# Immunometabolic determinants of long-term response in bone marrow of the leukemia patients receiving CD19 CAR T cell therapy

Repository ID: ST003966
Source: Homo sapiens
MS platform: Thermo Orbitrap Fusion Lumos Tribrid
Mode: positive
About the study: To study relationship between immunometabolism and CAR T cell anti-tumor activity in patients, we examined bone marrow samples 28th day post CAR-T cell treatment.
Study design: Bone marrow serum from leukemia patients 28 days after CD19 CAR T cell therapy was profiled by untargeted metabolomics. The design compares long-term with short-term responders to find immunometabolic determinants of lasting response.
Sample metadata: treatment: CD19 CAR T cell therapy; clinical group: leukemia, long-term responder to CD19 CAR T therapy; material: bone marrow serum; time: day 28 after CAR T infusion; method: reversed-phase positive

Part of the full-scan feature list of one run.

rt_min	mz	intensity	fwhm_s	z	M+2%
11.48	178.289	4.8e6	3	-	-
11.48	476.285	2.1e6	18	-	-
11.48	703.895	1.9e6	3	-	-
11.48	762.532	1.8e6	30	-	-
11.48	448.254	1.5e6	28	-	-
11.48	733.114	1.3e6	6	-	-
11.48	559.474	1.2e6	4	-	-
11.48	488.322	1.2e6	68	-	-
11.48	779.943	1.2e6	3	-	-
11.48	826.772	1.1e6	3	-	-
11.48	762.734	1.1e6	13	-	-
11.48	802.313	1.1e6	4	-	-
11.48	797.554	1.0e6	4	-	-
11.48	165.091	7.7e5	4	-	-
11.49	314.196	1.4e6	30	-	-
11.49	829.977	1.2e6	6	-	-
11.49	520.312	1.2e6	26	-	-
11.49	743.351	7.5e5	8	-	-
11.49	114.091	7.3e5	14	-	-
11.50	762.332	1.5e6	8	-	-
11.50	791.953	1.1e6	4	-	-
11.50	828.081	9.4e5	6	-	-
11.50	267.159	8.8e5	21	-	-
11.51	782.746	1.0e6	11	-	-
11.51	850.190	9.9e5	3	-	-
11.51	733.313	9.3e5	12	-	-
11.51	755.528	8.7e5	4	-	-
11.51	774.871	7.9e5	6	-	-
11.51	431.352	7.8e5	11	-	-
11.51	771.138	7.7e5	10	-	-
11.53	468.441	2.4e6	5	-	-
11.53	733.514	1.6e6	12	-	-
11.53	821.171	1.3e6	12	-	-
11.53	735.846	1.2e6	6	-	-
11.53	501.395	8.5e5	3	-	-
11.53	791.307	8.3e5	5	-	-
11.53	769.544	7.2e5	6	-	-
11.53	728.508	7.2e5	3	-	-
11.54	249.148	4.2e6	3	-	-
11.54	249.647	3.1e6	3	-	-
11.54	387.775	3.0e6	2	-	-
11.54	523.435	2.9e6	4	-	-
11.54	341.305	1.9e6	2	-	-
11.54	423.383	1.7e6	5	-	-
11.54	724.309	1.6e6	7	-	-
11.54	387.275	1.4e6	2	-	-
11.54	344.243	9.8e5	32	-	-
11.54	703.695	9.6e5	5	-	-
11.54	809.563	9.3e5	7	-	-
11.54	502.338	8.9e5	8	-	-
11.54	744.521	8.8e5	7	-	-
11.54	770.938	8.4e5	5	-	-
11.54	665.872	8.2e5	4	-	-
11.54	817.074	8.1e5	12	-	-
11.54	791.553	2.1e6	7	-	-
11.54	711.500	1.6e6	3	1	-
11.54	782.947	1.6e6	11	-	-
11.54	999.288	1.5e6	14	-	-
11.54	812.367	1.2e6	7	-	-
11.54	677.477	1.2e6	6	-	-
11.54	779.543	1.1e6	4	-	-
11.54	811.965	1.1e6	3	-	-
11.54	736.014	1.1e6	7	-	-
11.54	783.148	1.1e6	8	-	-
11.54	689.492	1.0e6	5	-	-
11.54	879.610	9.7e5	7	-	-
11.54	853.347	9.5e5	4	-	-
11.54	718.835	9.3e5	8	-	-
11.54	771.338	8.8e5	7	-	-
11.54	694.486	7.7e5	5	-	-
11.55	753.728	2.5e6	4	-	-
11.55	724.508	1.8e6	10	-	-
11.55	753.527	1.8e6	7	-	-
11.55	715.704	1.8e6	7	-	-
11.55	765.537	1.5e6	6	-	-
11.55	812.166	1.3e6	5	-	-
11.55	667.478	1.1e6	3	2	-
11.55	820.971	1.1e6	5	-	-
11.55	853.594	1.1e6	7	-	-
11.55	726.508	1.1e6	5	-	-
11.55	686.485	1.1e6	7	-	-
11.55	806.067	1.0e6	4	-	-
11.55	1001.287	9.6e5	8	-	-
11.55	792.546	9.2e5	7	-	-
11.55	721.171	8.1e5	6	3	-
11.55	711.664	8.1e5	6	-	-
11.55	706.698	7.7e5	5	-	-
11.55	145.985	7.3e5	10	-	-
11.56	645.465	1.6e6	3	-	-
11.56	686.285	9.2e5	8	-	-
11.56	805.817	8.2e5	5	-	-
11.56	774.341	7.9e5	5	-	-
11.56	742.519	7.3e5	6	-	-
11.57	744.722	2.0e6	5	-	-
11.57	610.184	1.6e6	6	1	-
11.57	803.161	1.5e6	6	-	-
11.57	745.123	1.5e6	5	-	-
11.57	715.503	1.4e6	7	-	-
11.57	782.544	1.2e6	8	-	-
11.57	674.482	1.2e6	4	-	-
11.57	715.905	1.1e6	7	-	-
11.57	696.821	9.4e5	3	-	-
11.57	677.680	9.4e5	4	-	-
11.57	858.794	9.0e5	4	-	-
11.57	829.777	8.7e5	7	-	-
11.57	684.216	8.6e5	4	-	-
11.57	773.740	7.5e5	3	-	-
11.58	1169.530	5.1e6	3	1	23
11.58	607.253	3.1e6	4	1	-
11.58	641.190	2.0e6	4	-	-
11.58	774.142	1.9e6	7	-	-
11.58	623.452	1.7e6	3	2	-
11.58	735.917	1.5e6	7	-	-
11.58	744.924	1.3e6	7	-	-
11.58	774.542	1.3e6	11	-	-
11.58	667.186	9.8e5	4	-	-
11.58	1191.515	9.5e5	2	-	-
11.58	753.928	9.4e5	7	-	-
11.59	283.108	5.2e6	3	-	-
11.59	642.189	3.4e6	6	1	-
11.59	603.222	2.6e6	3	-	-
11.59	1168.523	2.2e6	3	-	-
11.59	285.123	1.8e6	3	-	-
11.59	284.116	1.7e6	3	-	-
11.59	601.440	1.4e6	4	-	-
11.59	605.236	1.1e6	3	-	-
11.59	832.579	1.0e6	19	-	-
11.59	1226.452	1.0e6	2	-	-
11.59	769.294	9.9e5	7	-	-
11.59	756.527	9.4e5	3	-	-
11.59	736.118	9.2e5	8	-	-
11.59	638.157	8.9e5	3	-	-
11.59	727.511	8.7e5	8	-	-
11.59	706.496	8.3e5	5	-	-
11.60	683.215	1.7e6	6	-	-
11.60	579.427	1.7e6	3	-	-
11.60	785.545	1.3e6	6	-	-
11.60	773.941	1.1e6	7	-	-
11.60	736.318	1.0e6	5	-	-
11.60	179.143	9.3e5	7	-	-
11.60	803.559	9.1e5	3	-	-
11.60	103.956	8.5e5	8	-	-
11.60	765.336	8.5e5	7	-	-
11.60	402.285	8.2e5	5	-	-
11.60	161.132	7.3e5	7	-	-
11.61	178.289	3.6e6	3	-	-
11.61	281.248	2.1e6	3	-	-
11.61	586.504	9.9e5	5	1	-
11.61	478.197	9.0e5	4	-	-
11.61	112.520	7.7e5	5	-	-
11.62	587.428	1.9e6	3	-	-
11.62	557.414	1.4e6	3	2	-
11.62	823.571	1.3e6	12	-	-
11.62	794.556	1.3e6	6	-	-
11.62	598.364	1.2e6	2	-	-
11.62	535.399	1.1e6	4	-	-
11.62	653.413	1.0e6	14	-	-
11.62	801.584	7.6e5	10	-	-
11.62	685.436	7.6e5	3	-	-
11.63	557.457	1.4e6	8	-	-
11.63	788.552	9.9e5	3	-	-
11.63	541.386	9.5e5	10	-	-
11.64	249.647	4.8e6	6	1	-
11.64	250.145	1.8e6	7	2	-
11.64	175.955	1.2e6	4	-	-
11.64	869.253	9.3e5	3	1	-
11.65	249.148	4.5e6	6	-	-
11.65	746.585	2.0e6	3	2	-
11.65	391.357	1.4e6	12	1	-
11.65	508.280	1.0e6	3	-	-
11.65	190.001	7.2e5	4	-	-
11.66	566.430	4.5e6	3	-	-
11.66	376.342	3.9e6	3	-	-
11.66	739.606	3.2e6	3	1	-
11.66	190.999	1.5e6	6	-	-
11.66	267.268	1.4e6	3	-	-
11.66	449.361	7.7e5	4	-	-
11.66	529.425	7.5e5	4	-	-
11.67	521.420	4.0e6	5	1	-
11.67	284.295	3.4e6	3	1	-
11.67	523.435	2.7e6	5	1	-
11.67	503.409	2.6e6	5	1	-
11.67	543.402	2.3e6	6	1	-
11.67	652.412	2.0e6	14	-	-
11.67	505.425	1.6e6	7	1	-
11.67	579.495	1.2e6	10	-	-
11.67	561.486	1.0e6	11	-	-
11.67	491.372	8.6e5	3	-	-
11.67	416.365	8.0e5	8	-	-
11.67	477.394	7.2e5	8	-	-
11.68	615.459	5.2e6	8	1	-
11.68	591.460	3.9e6	10	1	-
11.68	593.477	3.3e6	7	1	-
11.68	559.472	2.8e6	15	1	-
11.68	766.536	7.8e5	9	-	-
11.68	839.782	7.5e5	4	-	-
11.69	371.101	4.7e6	2	1	17
11.69	355.070	4.7e6	3	1	-
11.69	445.120	2.3e6	2	-	-
11.69	223.064	1.2e6	2	-	-
11.69	823.572	1.2e6	6	-	-
11.69	429.089	1.1e6	2	-	-
11.69	248.059	1.0e6	3	-	-
11.69	785.548	1.0e6	12	1	-
11.69	831.583	9.5e5	4	-	-
11.69	744.521	9.4e5	7	-	-
11.69	767.536	9.0e5	14	-	-
11.70	756.530	1.6e6	5	-	-
11.70	310.311	1.1e6	3	-	-
11.70	783.804	9.3e5	6	-	-
11.70	852.991	9.0e5	5	-	-
11.70	762.532	8.6e5	17	-	-
11.71	141.983	5.7e6	20	-	-
11.71	575.467	3.0e6	9	1	-
11.71	178.288	2.6e6	4	-	-
11.71	803.560	1.0e6	5	-	-
11.71	472.290	8.7e5	26	-	-
11.71	506.296	8.3e5	34	-	-
11.71	707.101	7.9e5	5	-	-
11.71	774.141	7.9e5	5	-	-
11.71	765.136	7.9e5	11	-	-
11.71	251.201	7.7e5	5	-	-
11.71	403.357	7.5e5	6	-	-
11.71	416.301	7.3e5	27	-	-
11.72	595.493	4.7e6	12	-	-
11.72	727.113	1.6e6	4	-	-
11.72	718.506	1.5e6	5	-	-
11.72	785.951	1.2e6	7	-	-
11.72	689.288	1.1e6	5	-	-
11.72	736.118	1.1e6	10	-	-
11.72	745.520	1.1e6	11	-	-
11.72	823.775	1.0e6	5	-	-
11.72	638.535	1.0e6	6	-	-
11.72	738.517	1.0e6	4	-	-
11.72	735.917	1.0e6	6	-	-
11.72	805.819	1.0e6	8	-	-
11.72	765.337	1.0e6	5	-	-
11.72	736.521	9.9e5	9	-	-
11.72	756.731	9.4e5	12	-	-
11.72	713.833	8.6e5	5	-	-
11.72	721.171	8.3e5	5	3	-
11.72	728.507	8.1e5	6	-	-
11.72	753.527	7.9e5	14	-	-
11.72	405.268	7.8e5	36	-	-
11.72	515.371	7.7e5	5	-	-
11.72	537.192	1.6e6	4	-	-
11.72	747.527	1.5e6	12	-	-
11.72	744.723	9.7e5	6	-	-
11.72	492.281	7.9e5	20	-	-
11.72	782.746	7.8e5	4	-	-
11.73	689.088	1.2e6	5	-	-
11.73	641.554	1.1e6	17	-	-
11.73	747.928	1.0e6	5	-	-
11.73	841.586	9.6e5	5	-	-
11.73	773.941	9.5e5	4	-	-
11.73	803.160	8.8e5	4	-	-
11.73	706.699	8.7e5	7	-	-
11.73	718.106	8.5e5	6	-	-
11.73	760.195	8.0e5	8	-	-
11.73	784.547	7.9e5	4	-	-
11.73	1297.362	7.6e5	5	-	-
11.73	736.319	7.5e5	5	-	-
11.73	745.687	7.4e5	7	-	-
11.74	596.496	1.7e6	13	-	-
11.74	718.708	1.3e6	6	-	-
11.74	727.513	9.7e5	7	-	-
11.74	814.768	8.4e5	10	-	-
11.74	832.378	8.2e5	4	-	-
11.74	805.963	7.8e5	10	-	-
11.75	776.945	1.1e6	15	-	-
11.75	814.969	1.0e6	13	-	-
11.75	526.483	9.6e5	12	-	-
11.75	806.163	9.3e5	15	-	-
11.75	730.677	8.4e5	4	3	-
11.76	569.418	2.1e6	3	1	-
11.76	547.435	1.5e6	4	-	-
11.76	776.744	1.2e6	12	-	-
11.76	651.413	1.1e6	12	-	-
11.76	777.145	9.5e5	8	-	-
11.76	756.130	7.9e5	7	-	-
11.76	711.499	7.4e5	4	-	-
11.77	612.520	3.9e6	12	1	-
11.77	279.232	2.5e6	16	1	-
11.77	785.750	1.2e6	9	-	-
11.77	727.313	1.2e6	7	-	-
11.77	689.486	1.1e6	7	-	-
11.77	797.358	9.2e5	7	-	-
11.77	794.757	8.5e5	8	-	-
11.78	756.330	1.4e6	7	-	-
11.78	747.726	8.7e5	13	-	-
11.79	640.551	2.5e6	11	-	-
11.80	297.243	1.1e6	6	-	-
11.80	592.494	8.3e5	6	-	-
11.80	103.955	7.8e5	59	-	-
11.80	391.252	7.6e5	14	-	-
11.80	786.151	7.5e5	4	-	-
11.81	435.347	1.3e6	10	-	-
11.81	111.522	1.2e6	10	-	-
11.82	768.340	1.4e6	4	-	-
11.82	739.122	1.2e6	3	-	-
11.82	772.797	8.3e5	17	-	-
11.82	639.456	7.8e5	11	-	-
11.83	126.103	2.7e6	3	-	-
11.83	111.092	2.2e6	3	-	-
11.83	125.090	1.8e6	3	-	-
11.83	110.071	1.3e6	6	-	-
11.83	759.534	1.0e6	8	-	-
11.83	740.521	1.0e6	7	-	-
11.83	718.307	8.3e5	6	-	-
11.83	730.845	7.2e5	7	-	-
11.84	768.139	1.2e6	10	-	-
11.84	788.752	7.9e5	7	-	-
11.85	700.496	7.8e5	10	-	-
11.85	700.696	7.5e5	7	-	-
11.86	738.921	1.2e6	11	-	-
11.86	502.337	7.4e5	19	-	-
11.86	779.546	1.3e6	11	-	-
11.86	217.105	1.1e6	32	-	-
11.86	806.564	1.1e6	16	-	-
11.86	730.116	1.0e6	11	-	-
11.86	788.552	7.8e5	15	-	-
11.89	199.169	1.7e6	5	-	-
11.90	750.328	1.0e6	12	-	-
11.90	414.249	8.6e5	42	-	-
11.90	402.285	7.7e5	34	-	-
11.91	1194.815	2.4e6	4	1	43
11.91	750.730	1.0e6	12	-	-
11.91	748.523	8.0e5	15	-	-
11.91	797.558	7.9e5	16	-	-
11.91	299.258	7.7e5	5	-	-
11.92	519.402	5.0e6	4	1	-
11.92	542.478	1.8e6	4	1	-
11.92	418.280	1.6e6	30	-	-
11.92	181.159	1.5e6	5	-	-
11.92	163.148	1.1e6	5	-	-
11.92	378.249	7.5e5	35	-	-
11.93	423.252	1.4e6	4	-	-
11.93	444.296	1.2e6	68	-	-
11.93	759.134	9.1e5	8	-	-
11.93	460.254	7.8e5	26	-	-
11.93	425.250	7.3e5	8	-	-
11.94	473.318	3.6e6	3	1	-
11.94	591.460	2.2e6	4	1	-
11.94	518.375	1.7e6	3	-	-
11.94	671.485	1.0e6	4	-	-
11.94	502.301	7.3e5	47	-	-
11.95	344.207	1.7e6	76	-	-
11.95	615.387	9.9e5	3	-	-
11.95	518.296	7.3e5	30	-	-
11.96	934.640	2.8e6	3	1	-
11.96	670.440	1.3e6	6	1	-
11.97	625.382	1.4e6	5	1	-
11.97	759.334	9.5e5	20	-	-
11.97	121.966	7.5e5	65	-	-
11.98	536.165	1.3e6	5	1	-
11.98	771.144	8.1e5	6	-	-
11.98	808.968	7.9e5	7	-	-
11.98	145.986	7.3e5	62	-	-
11.99	100.011	5.9e6	8	-	-
12.01	459.302	3.9e6	3	-	-
12.01	750.529	1.7e6	8	-	-
12.01	741.524	1.0e6	11	-	-
12.01	800.346	9.4e5	8	-	-
12.01	779.748	8.9e5	13	-	-
12.01	579.498	1.8e6	10	-	-
12.01	476.326	1.5e6	4	-	-
12.01	537.192	1.3e6	8	1	-
12.01	400.270	7.4e5	15	-	-
12.02	721.110	7.2e5	9	-	-
12.04	330.228	1.6e6	71	-	-
12.04	597.449	1.3e6	4	-	-
12.04	328.212	1.0e6	63	-	-
12.04	128.107	9.1e5	55	-	-
12.04	774.538	8.2e5	6	-	-
12.04	802.566	8.0e5	4	1	-
12.05	534.370	2.1e6	3	-	-
12.05	489.313	1.9e6	3	-	-
12.05	779.546	8.1e5	3	-	-
12.05	780.550	7.3e5	11	-	-
12.06	342.227	8.0e5	62	-	-
12.07	770.742	7.7e5	15	-	-
12.09	299.258	3.1e6	8	1	-
12.09	791.556	7.6e5	5	-	-
12.10	100.012	4.0e6	2	-	-
12.10	317.269	9.3e5	12	-	-
12.10	654.427	7.7e5	10	1	-
12.12	125.090	2.1e6	3	-	-
12.12	253.253	8.3e5	12	-	-
12.12	762.536	7.3e5	5	-	-
12.14	614.535	4.0e6	8	1	10
12.14	642.567	2.9e6	11	-	-
12.14	512.286	7.9e5	85	-	-
12.15	684.203	8.5e5	9	1	46
12.16	597.509	1.5e6	10	1	-
12.16	263.237	1.2e6	10	-	-
12.16	580.501	9.3e5	5	-	-
12.17	111.092	2.3e6	6	-	-
12.17	510.488	1.5e6	5	1	-
12.17	641.473	8.7e5	12	-	-
12.18	465.430	8.8e5	5	-	-
